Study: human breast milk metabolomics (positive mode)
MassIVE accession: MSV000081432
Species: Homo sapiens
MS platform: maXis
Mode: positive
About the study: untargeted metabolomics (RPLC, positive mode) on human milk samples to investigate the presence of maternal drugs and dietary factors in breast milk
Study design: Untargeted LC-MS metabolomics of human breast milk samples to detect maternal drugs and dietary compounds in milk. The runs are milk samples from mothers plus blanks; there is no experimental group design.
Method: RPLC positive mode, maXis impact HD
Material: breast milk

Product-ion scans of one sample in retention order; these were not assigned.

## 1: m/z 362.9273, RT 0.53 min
85.032; 48 | 97.028; 48 | 98.032; 29 | 129.046; 29 | 145.050; 64 | 161.011; 33 | 163.062; 100 | 176.031; 33 | 179.021; 40 | 185.045; 46 | 191.038; 29 | 236.993; 34 | 305.090; 51 | 347.095; 30

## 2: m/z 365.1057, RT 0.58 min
113.045; 5 | 125.070; 6 | 140.989; 5 | 147.077; 4 | 152.051; 4 | 179.017; 5 | 185.044; 7 | 191.042; 4 | 202.102; 4 | 219.034; 4 | 305.083; 6 | 347.095; 11 | 347.133; 4 | 365.105; 100

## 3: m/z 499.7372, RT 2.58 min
84.044; 38 | 102.053; 23 | 129.101; 21 | 136.076; 55 | 147.113; 32 | 167.081; 29 | 173.129; 56 | 195.076; 27 | 199.067; 28 | 223.072; 21 | 231.097; 100 | 241.082; 21 | 310.178; 75 | 431.211; 24

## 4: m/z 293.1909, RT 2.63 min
81.068; 7 | 84.082; 13 | 95.083; 10 | 99.044; 8 | 101.023; 16 | 102.091; 53 | 103.095; 8 | 123.116; 33 | 145.050; 70 | 146.054; 13 | 193.137; 17 | 202.107; 100 | 203.112; 19 | 228.121; 13

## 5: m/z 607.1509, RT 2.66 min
86.058; 3 | 112.077; 3 | 130.084; 3 | 146.070; 3 | 178.089; 5 | 226.023; 4 | 301.073; 100 | 302.074; 13 | 303.073; 6 | 319.082; 4 | 329.074; 11 | 330.075; 5 | 530.837; 3 | 563.216; 3

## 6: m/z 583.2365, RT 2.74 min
84.044; 29 | 130.085; 31 | 136.076; 35 | 147.111; 89 | 171.078; 100 | 199.070; 37 | 231.098; 33 | 260.198; 45 | 302.169; 32 | 310.177; 45 | 328.115; 69 | 328.170; 40 | 421.210; 34 | 540.267; 41

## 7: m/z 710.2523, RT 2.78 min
130.086; 34 | 136.076; 70 | 147.114; 49 | 226.084; 31 | 268.093; 31 | 296.085; 49 | 310.176; 100 | 355.125; 28 | 439.217; 26 | 540.263; 28 | 541.266; 29 | 612.777; 24 | 661.259; 33 | 661.771; 24

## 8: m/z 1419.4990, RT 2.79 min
540.258; 28 | 540.300; 17 | 653.354; 19 | 740.427; 15 | 741.385; 27 | 774.814; 23 | 1188.265; 19 | 1224.549; 20 | 1240.256; 19 | 1263.459; 17 | 1321.526; 87 | 1322.522; 38 | 1323.524; 22 | 1419.499; 100

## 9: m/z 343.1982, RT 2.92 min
86.058; 12 | 101.023; 13 | 108.095; 11 | 123.114; 29 | 127.036; 10 | 132.862; 10 | 142.051; 12 | 145.050; 53 | 146.050; 10 | 168.109; 12 | 184.088; 12 | 202.106; 100 | 221.024; 12 | 309.839; 11

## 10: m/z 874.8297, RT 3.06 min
86.099; 39 | 147.114; 27 | 189.087; 37 | 199.072; 38 | 201.122; 29 | 217.082; 49 | 266.149; 28 | 310.176; 81 | 312.155; 30 | 421.207; 27 | 439.215; 38 | 540.262; 100 | 603.269; 44 | 652.256; 36

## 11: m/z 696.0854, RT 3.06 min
102.054; 51 | 129.105; 57 | 171.075; 48 | 173.127; 51 | 199.072; 66 | 201.126; 52 | 231.099; 60 | 258.145; 44 | 357.214; 44 | 397.133; 55 | 415.143; 42 | 472.286; 62 | 500.284; 70 | 629.323; 100

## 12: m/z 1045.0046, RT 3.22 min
110.072; 20 | 129.102; 24 | 130.085; 23 | 136.076; 26 | 147.113; 29 | 310.176; 47 | 540.271; 15 | 615.850; 19 | 744.297; 16 | 923.988; 15 | 1042.739; 16 | 1042.981; 16 | 1043.247; 18 | 1045.008; 100

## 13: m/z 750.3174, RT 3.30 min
129.103; 34 | 130.085; 33 | 147.113; 33 | 173.129; 35 | 268.093; 32 | 269.127; 26 | 310.177; 100 | 387.194; 34 | 500.279; 38 | 540.265; 65 | 541.261; 29 | 629.327; 45 | 688.358; 31 | 716.355; 81

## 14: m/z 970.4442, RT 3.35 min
86.096; 26 | 203.103; 26 | 213.087; 48 | 231.098; 62 | 243.134; 34 | 308.158; 29 | 310.176; 46 | 326.171; 100 | 344.183; 32 | 455.215; 36 | 473.221; 37 | 540.266; 52 | 541.273; 31 | 542.242; 29

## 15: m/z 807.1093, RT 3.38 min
84.047; 49 | 110.068; 37 | 136.076; 100 | 185.094; 39 | 187.068; 37 | 213.091; 67 | 284.122; 40 | 310.173; 40 | 369.185; 51 | 482.272; 40 | 610.327; 78 | 611.332; 38 | 745.393; 45 | 773.390; 51

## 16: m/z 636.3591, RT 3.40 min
86.095; 53 | 110.070; 87 | 183.149; 56 | 205.122; 39 | 208.111; 56 | 252.109; 58 | 294.181; 56 | 334.188; 38 | 363.208; 40 | 393.217; 33 | 415.253; 47 | 420.227; 100 | 420.726; 38 | 560.355; 39

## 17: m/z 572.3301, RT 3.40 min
110.071; 49 | 162.105; 17 | 183.149; 100 | 184.152; 18 | 205.119; 17 | 207.087; 18 | 211.144; 80 | 252.109; 31 | 282.180; 40 | 308.183; 26 | 365.203; 22 | 413.728; 23 | 415.256; 18 | 448.232; 23

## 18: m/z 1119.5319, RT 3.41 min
254.163; 32 | 740.314; 33 | 1070.551; 30 | 1085.524; 31 | 1091.817; 32 | 1094.540; 41 | 1094.778; 59 | 1095.047; 56 | 1095.287; 32 | 1095.557; 38 | 1095.778; 47 | 1096.268; 41 | 1117.381; 30 | 1119.531; 100

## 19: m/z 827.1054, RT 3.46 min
129.101; 15 | 136.075; 100 | 185.092; 18 | 213.089; 37 | 245.079; 16 | 360.100; 19 | 369.186; 22 | 438.233; 21 | 482.273; 27 | 610.328; 66 | 611.335; 19 | 745.398; 21 | 746.402; 16 | 773.394; 27

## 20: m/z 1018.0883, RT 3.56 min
101.069; 25 | 136.078; 16 | 137.082; 16 | 183.087; 16 | 201.126; 83 | 202.130; 18 | 229.121; 45 | 264.129; 24 | 292.132; 19 | 357.178; 100 | 433.203; 16 | 438.225; 18 | 500.204; 27 | 864.864; 16

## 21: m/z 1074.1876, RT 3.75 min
126.054; 4 | 138.056; 10 | 168.068; 5 | 183.149; 23 | 184.159; 4 | 189.124; 9 | 204.085; 8 | 211.145; 23 | 244.091; 5 | 286.176; 100 | 287.177; 26 | 288.184; 5 | 385.244; 9 | 401.243; 4

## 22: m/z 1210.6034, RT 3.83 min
96.046; 10 | 136.078; 10 | 138.055; 59 | 168.064; 18 | 183.150; 19 | 186.077; 25 | 189.125; 10 | 204.088; 62 | 205.089; 13 | 286.174; 100 | 287.179; 15 | 366.137; 69 | 367.142; 10 | 1017.986; 13

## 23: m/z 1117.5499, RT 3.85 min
138.056; 11 | 183.149; 15 | 184.149; 6 | 189.125; 9 | 211.144; 20 | 284.160; 7 | 286.175; 100 | 287.177; 11 | 302.168; 8 | 725.840; 8 | 774.351; 9 | 774.860; 9 | 850.878; 7 | 859.870; 7

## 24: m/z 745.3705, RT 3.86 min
183.149; 98 | 197.958; 14 | 211.142; 52 | 270.138; 15 | 284.097; 17 | 285.115; 15 | 286.177; 100 | 287.180; 29 | 312.102; 15 | 516.252; 17 | 519.757; 14 | 527.168; 16 | 558.395; 15 | 694.330; 14

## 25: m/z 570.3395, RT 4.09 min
86.094; 9 | 104.106; 13 | 104.125; 9 | 110.977; 10 | 155.133; 8 | 184.074; 100 | 186.025; 9 | 195.132; 8 | 227.133; 9 | 412.216; 8 | 452.240; 9 | 534.329; 11 | 552.328; 10 | 570.337; 16

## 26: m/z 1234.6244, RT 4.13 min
138.056; 49 | 168.067; 13 | 183.150; 26 | 204.089; 30 | 274.091; 18 | 279.134; 100 | 280.135; 31 | 297.175; 15 | 364.180; 12 | 393.214; 18 | 408.195; 16 | 489.268; 14 | 551.983; 16 | 1232.071; 14

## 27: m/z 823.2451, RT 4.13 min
120.078; 29 | 136.076; 39 | 183.150; 35 | 209.091; 19 | 211.146; 31 | 217.135; 31 | 226.120; 35 | 229.113; 18 | 240.136; 17 | 245.122; 16 | 279.133; 100 | 280.137; 21 | 323.172; 19 | 473.236; 26

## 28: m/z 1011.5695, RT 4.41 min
120.081; 27 | 169.097; 33 | 169.133; 24 | 226.119; 100 | 240.168; 24 | 268.168; 53 | 318.186; 28 | 340.159; 27 | 367.236; 35 | 480.322; 30 | 566.325; 28 | 753.391; 25 | 770.417; 27 | 883.504; 34

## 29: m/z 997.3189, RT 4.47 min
101.072; 40 | 136.076; 47 | 169.133; 85 | 183.149; 56 | 197.130; 100 | 205.117; 68 | 211.143; 60 | 230.116; 55 | 282.180; 45 | 298.177; 42 | 325.186; 62 | 396.221; 40 | 408.227; 40 | 862.472; 48

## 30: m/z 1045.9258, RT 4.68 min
101.073; 31 | 136.077; 65 | 169.097; 38 | 169.132; 36 | 183.149; 50 | 211.145; 72 | 217.134; 32 | 226.119; 100 | 243.144; 43 | 245.124; 32 | 261.121; 32 | 268.163; 39 | 344.198; 33 | 410.238; 43
